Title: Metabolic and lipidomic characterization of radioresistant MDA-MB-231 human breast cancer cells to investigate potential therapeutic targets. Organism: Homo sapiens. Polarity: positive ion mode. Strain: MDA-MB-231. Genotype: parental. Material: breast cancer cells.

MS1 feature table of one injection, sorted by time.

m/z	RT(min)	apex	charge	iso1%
944.7	1.72	2.0e4	-	-
610.1	1.72	2.9e4	-	-
684.1	1.72	2.6e4	-	-
706.5	1.72	2.6e4	-	-
704.5	1.72	2.3e4	-	-
903.7	1.72	1.7e4	-	-
772.5	1.72	1.7e4	-	-
825.8	1.72	1.6e4	-	-
1036.8	1.73	2.1e4	-	-
1037.5	1.73	2.1e4	-	-
757.8	1.73	1.9e4	-	-
537.3	1.73	1.7e4	-	-
762.6	1.73	3.4e4	-	-
815.8	1.73	2.4e4	-	-
985.3	1.73	2.3e4	-	-
688.1	1.73	1.8e4	-	-
565.1	1.73	1.6e4	-	-
721.4	1.73	2.7e4	-	-
798.8	1.73	2.4e4	-	-
734.2	1.73	2.4e4	-	-
820.8	1.73	2.4e4	-	-
1041.9	1.73	2.2e4	-	-
832.6	1.73	2.0e4	-	-
641.3	1.73	1.8e4	-	-
576.7	1.73	2.6e4	-	-
792.5	1.73	2.0e4	-	-
798.9	1.73	1.9e4	-	-
626.3	1.73	1.7e4	-	-
679.6	1.73	1.7e4	-	-
1009.1	1.73	3.1e4	-	-
759.5	1.73	2.7e4	-	-
719.4	1.73	2.3e4	-	-
585.4	1.73	1.7e4	-	-
808.5	1.74	2.7e4	-	-
1009.7	1.74	2.6e4	-	-
609.4	1.74	2.4e4	-	-
822.4	1.74	1.7e4	-	-
768.3	1.74	3.0e4	-	-
1044.7	1.74	2.0e4	-	-
744.6	1.74	1.9e4	-	-
